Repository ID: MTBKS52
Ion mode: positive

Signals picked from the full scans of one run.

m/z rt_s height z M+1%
165.988 831 3.1e1 - -
280.268 831 1.9e1 - -
473.349 831 1.7e1 - -
263.238 832 2.6e1 - -
117.959 832 1.4e1 - -
156.994 833 1.4e1 - -
243.887 834 3.6e1 - -
143.962 835 6.0e1 - -
385.302 835 1.4e1 - -
186.976 835 3.5e1 - -
457.231 835 2.5e1 - -
284.912 836 2.2e1 - -
145.957 836 2.6e1 - -
447.260 837 1.7e1 - -
100.012 838 2.0e1 - -
143.959 839 5.0e1 - -
117.961 839 1.5e1 - -
243.886 840 3.8e1 - -
101.071 841 2.2e1 - -
599.410 841 1.9e1 - -
417.237 842 3.7e1 - -
223.987 842 2.8e1 - -
245.886 842 1.7e1 - -
352.319 842 2.1e1 - -
156.993 843 1.6e1 - -
141.987 843 3.6e1 - -
443.339 843 1.5e1 - -
355.287 844 2.5e1 - -
186.982 846 3.7e1 - -
241.888 846 3.5e1 - -
158.963 846 2.3e1 - -
141.961 846 5.6e1 - -
142.991 846 2.4e1 - -
355.281 847 4.4e1 - -
491.171 847 2.0e1 - -
263.237 848 4.3e1 - -
182.968 848 4.6e1 - -
243.886 849 3.5e1 - -
567.348 849 1.5e1 - -
452.393 850 2.8e1 - -
378.359 850 2.1e1 - -
225.048 850 1.6e1 - -
313.909 850 1.5e1 - -
243.891 850 3.0e1 - -
332.145 851 3.8e1 - -
112.517 851 3.3e1 - -
610.370 851 3.1e1 - -
223.991 851 3.0e1 - -
123.119 851 1.6e1 - -
186.982 852 3.8e1 - -
417.240 852 3.0e1 - -
284.912 852 2.3e1 - -
600.419 852 1.9e1 - -
378.351 852 1.6e1 - -
245.884 852 1.4e1 - -
137.968 853 1.3e1 - -
163.995 853 1.6e1 - -
141.984 854 4.9e1 - -
466.443 854 1.7e1 - -
497.316 854 5.2e1 - -
498.326 854 1.7e1 - -
270.092 854 1.6e1 - -
549.416 855 5.6e1 1 41
335.257 855 2.8e1 - -
384.195 856 4.2e1 2 41
138.982 856 1.4e1 - -
385.197 856 2.6e1 - -
113.965 857 3.5e1 - -
263.238 857 2.1e1 - -
141.958 857 4.7e1 - -
433.236 857 1.9e1 - -
338.281 858 1.6e1 - -
185.995 858 1.4e1 - -
182.968 859 4.6e1 - -
186.979 859 4.3e1 - -
615.404 860 6.2e1 - -
448.261 860 5.6e1 - -
601.412 860 4.2e1 - -
573.391 860 3.6e1 - -
263.240 860 4.6e1 - -
672.437 860 3.8e1 - -
355.281 860 3.6e1 - -
581.400 860 3.4e1 - -
597.395 860 1.7e1 - -
243.885 861 4.0e1 - -
466.268 861 6.3e1 - -
271.089 861 3.1e1 - -
574.396 861 2.0e1 - -
312.260 862 2.0e1 - -
378.361 862 1.4e1 - -
101.071 863 2.4e1 - -
100.012 863 2.1e1 - -
564.548 863 1.5e1 - -
613.219 863 1.4e1 - -
144.978 863 1.8e1 - -
457.232 863 1.5e1 - -
312.255 864 2.4e1 - -
538.198 864 1.4e1 - -
639.129 864 2.7e1 - -
487.375 865 2.2e1 - -
244.889 865 1.4e1 - -
537.186 865 5.0e1 - -
449.259 865 2.1e1 - -
337.276 866 2.8e1 - -
399.310 866 2.7e1 - -
154.990 866 2.1e1 - -
641.106 866 1.3e1 - -
450.422 866 1.4e1 - -
536.525 867 1.7e1 - -
269.099 867 2.4e1 - -
965.532 867 1.8e1 - -
113.965 868 3.6e1 - -
165.990 868 2.3e1 - -
467.267 869 2.2e1 - -
355.279 869 2.0e1 - -
271.600 869 1.5e1 - -
186.983 869 3.5e1 - -
158.964 870 1.7e1 - -
142.986 870 2.5e1 - -
145.960 870 2.3e1 - -
302.980 871 2.7e1 - -
511.229 871 2.5e1 - -
618.587 871 1.3e1 - -
367.191 871 3.7e1 - -
639.130 871 3.6e1 - -
374.309 871 1.9e1 - -
483.273 872 4.8e1 - -
352.316 872 2.8e1 - -
536.190 872 2.6e1 - -
527.234 872 2.7e1 - -
987.502 872 2.2e1 - -
578.564 872 1.9e1 - -
594.598 872 1.7e1 - -
138.983 872 1.6e1 - -
485.266 872 1.4e1 - -
613.221 873 1.6e1 - -
685.122 873 1.4e1 - -
241.886 873 3.3e1 - -
548.522 873 1.5e1 - -
182.967 874 5.6e1 - -
578.195 874 3.6e1 - -
223.990 874 3.0e1 - -
511.722 874 1.5e1 - -
540.192 874 5.6e1 - -
141.985 875 4.7e1 - -
142.993 875 2.2e1 - -
687.126 875 2.0e1 - -
318.572 875 1.4e1 - -
243.890 876 3.8e1 - -
113.016 876 3.6e1 - -
302.983 876 3.9e1 - -
502.218 876 1.8e1 - -
639.139 877 4.1e1 - -
300.976 877 2.6e1 - -
158.966 877 2.2e1 - -
988.533 877 1.8e1 - -
291.112 877 1.8e1 - -
511.731 877 1.9e1 - -
269.096 878 5.0e1 - -
302.974 878 4.1e1 - -
271.592 878 1.8e1 - -
567.144 878 1.6e1 - -
271.096 878 6.3e1 - -
538.198 878 5.1e1 - -
312.262 878 4.7e1 - -
536.186 878 3.9e1 - -
1019.461 878 3.0e1 - -
539.688 878 2.0e1 - -
480.452 878 1.9e1 - -
566.571 878 1.6e1 - -
613.221 878 1.4e1 - -
622.632 879 2.2e1 - -
144.982 879 1.7e1 - -
968.550 879 1.7e1 - -
536.510 879 1.5e1 - -
484.278 879 2.2e1 - -
1022.471 879 2.1e1 - -
304.980 879 1.9e1 - -
510.234 879 1.7e1 - -
965.539 880 6.1e1 1 65
290.610 880 5.3e1 - -
302.979 880 4.7e1 - -
141.959 880 4.3e1 - -
511.229 880 3.6e1 - -
502.223 880 2.3e1 2 98
685.128 880 1.9e1 - -
538.686 880 1.4e1 - -
483.275 881 5.7e1 - -
1021.459 881 4.1e1 - -
639.126 881 3.6e1 - -
506.473 881 2.0e1 - -
620.614 881 1.4e1 - -
724.374 881 4.7e1 - -
683.364 881 3.9e1 - -
543.207 881 3.5e1 - -
588.744 881 2.4e1 - -
640.148 881 2.2e1 - -
578.574 881 1.8e1 - -
988.528 881 1.8e1 - -
592.581 881 1.7e1 - -
947.539 881 1.6e1 - -
271.093 882 5.7e1 - -
388.134 882 4.8e1 1 36
387.137 882 3.1e1 2 46
552.552 882 2.3e1 - -
607.180 882 1.8e1 - -
413.283 882 1.6e1 - -
449.259 882 5.5e1 - -
529.391 882 3.6e1 - -
989.518 882 3.2e1 - -
643.131 882 1.5e1 - -
619.107 882 1.4e1 - -
528.238 882 1.4e1 - -
290.609 883 4.7e1 - -
1023.464 883 3.3e1 1 45
502.228 883 1.9e1 - -
648.635 883 1.4e1 - -
965.546 883 5.1e1 - -
967.550 883 3.8e1 - -
272.095 883 1.4e1 - -
467.271 884 6.3e1 - -
1022.483 884 2.1e1 - -
142.989 884 2.0e1 - -
272.100 884 1.5e1 - -
987.516 884 3.6e1 - -
291.609 884 2.9e1 - -
433.240 885 2.8e1 - -
304.975 885 2.7e1 - -
485.288 885 3.7e1 - -
594.589 885 2.7e1 - -
564.539 885 2.2e1 - -
467.275 886 6.4e1 - -
578.201 886 3.0e1 - -
468.451 886 2.0e1 - -
158.963 887 2.1e1 - -
520.486 887 1.7e1 - -
630.595 887 1.4e1 - -
536.181 887 2.8e1 - -
566.571 887 2.3e1 - -
618.617 887 2.0e1 - -
606.590 887 1.8e1 - -
511.234 887 1.5e1 - -
622.625 887 1.4e1 - -
767.460 888 2.6e1 - -
532.482 888 1.9e1 - -
568.591 888 1.6e1 - -
1025.484 888 1.5e1 - -
163.993 888 1.4e1 - -
526.526 888 1.4e1 - -
291.617 888 2.5e1 - -
580.210 888 2.1e1 - -
539.692 888 1.4e1 - -
223.996 889 3.4e1 - -
732.436 889 3.3e1 - -
290.614 889 2.3e1 - -
144.983 889 2.1e1 - -
596.611 889 1.9e1 - -
619.114 889 1.8e1 - -
686.129 889 1.4e1 - -
269.093 889 3.1e1 - -
483.273 889 2.7e1 - -
142.992 889 2.6e1 - -
578.187 889 2.5e1 - -
580.588 889 2.0e1 1 58
524.513 889 1.9e1 - -
512.234 889 1.5e1 - -
145.956 890 3.2e1 - -
536.508 890 2.2e1 - -
590.576 890 1.7e1 - -
540.202 890 5.0e1 - -
564.552 890 2.4e1 - -
508.494 891 2.4e1 - -
506.464 891 2.0e1 - -
101.011 891 1.4e1 - -
302.979 891 5.7e1 - -
512.524 891 1.4e1 - -
494.478 892 2.4e1 - -
578.566 892 2.3e1 1 50
550.530 892 1.9e1 - -
588.552 892 1.7e1 - -
562.524 892 1.6e1 - -
646.651 892 1.3e1 - -
632.606 892 1.3e1 - -
506.263 893 4.8e1 - -
520.482 893 2.5e1 - -
544.197 893 1.6e1 - -
594.609 893 1.4e1 - -
580.199 893 2.1e1 - -
618.597 893 2.0e1 - -
482.467 893 1.9e1 - -
735.487 893 1.3e1 - -
271.101 894 3.0e1 - -
609.196 894 1.4e1 - -
243.888 895 5.5e1 - -
142.994 895 3.3e1 - -
265.253 895 2.2e1 - -
241.886 895 5.8e1 - -
543.207 895 3.6e1 - -
592.581 895 2.8e1 - -
245.883 895 2.7e1 - -
494.466 895 2.3e1 - -
641.118 895 1.8e1 - -
582.220 895 1.7e1 - -
537.196 896 5.8e1 - -
578.200 896 2.0e1 - -
154.971 896 1.8e1 - -
518.474 896 1.6e1 - -
532.478 896 1.6e1 - -
300.979 896 4.0e1 - -
538.537 896 2.5e1 - -
510.505 896 2.1e1 - -
244.885 896 1.8e1 - -
562.539 897 2.3e1 - -
610.624 897 1.9e1 - -
154.991 897 1.9e1 - -
270.094 897 3.6e1 - -
552.541 897 2.3e1 - -
304.978 897 2.1e1 - -
686.509 897 1.7e1 - -
102.131 897 1.4e1 - -
532.488 898 2.3e1 - -
604.586 898 1.8e1 - -
314.279 898 5.3e1 - -
138.983 898 3.6e1 - -
639.137 898 2.2e1 - -
144.984 899 3.5e1 - -
163.993 899 2.9e1 - -
552.549 899 1.9e1 - -
616.578 899 1.6e1 - -
554.571 899 1.6e1 - -
284.918 899 2.8e1 - -
580.209 899 2.7e1 - -
506.471 899 2.0e1 - -
158.967 900 2.9e1 - -
603.424 900 2.5e1 - -
590.576 900 2.1e1 - -
112.969 900 1.5e1 - -
313.905 900 1.5e1 - -
544.197 900 1.4e1 - -
536.526 901 2.8e1 - -
526.534 901 1.7e1 - -
991.558 901 1.5e1 - -
510.506 901 2.6e1 - -
496.491 901 2.3e1 - -
494.477 901 2.3e1 - -
560.513 902 2.2e1 - -
545.197 902 2.0e1 - -
555.568 902 1.5e1 - -
263.238 902 4.5e1 - -
550.529 902 3.2e1 - -
634.619 902 3.2e1 - -
614.396 902 2.5e1 - -
117.962 902 2.4e1 - -
137.966 902 2.2e1 - -
767.452 902 2.1e1 - -
511.496 902 1.5e1 - -
125.972 902 1.5e1 - -
245.228 902 1.4e1 - -
183.962 902 1.4e1 - -
377.325 903 3.5e1 - -
592.578 903 2.3e1 - -
512.518 903 2.3e1 - -
482.471 903 1.9e1 - -
565.572 903 1.7e1 - -
468.285 903 1.4e1 - -
615.411 903 1.4e1 - -
524.520 903 2.6e1 - -
715.207 903 2.5e1 - -
648.638 903 1.6e1 - -
336.327 904 6.1e1 - -
580.216 904 2.9e1 - -
509.276 904 2.4e1 - -
271.099 904 1.3e1 - -
142.988 904 5.3e1 - -
542.206 904 4.5e1 - -
510.501 904 3.5e1 - -
522.503 904 3.2e1 - -
608.608 904 3.0e1 - -
566.568 904 2.9e1 - -
548.521 904 2.8e1 - -
578.574 904 2.7e1 - -
526.530 904 2.5e1 - -
590.558 904 2.3e1 - -
540.552 905 2.8e1 - -
576.559 905 2.4e1 - -
113.519 905 1.6e1 - -
565.552 905 1.4e1 - -
547.209 905 1.4e1 - -
178.988 905 1.4e1 - -
603.405 905 2.5e1 - -
683.159 905 1.3e1 - -
165.991 906 5.8e1 - -
537.188 906 3.5e1 - -
580.206 906 2.9e1 - -
520.484 906 2.5e1 - -
167.990 906 2.2e1 - -
593.596 906 1.9e1 - -
525.514 906 1.5e1 - -
602.566 906 1.4e1 - -
103.956 906 1.4e1 - -
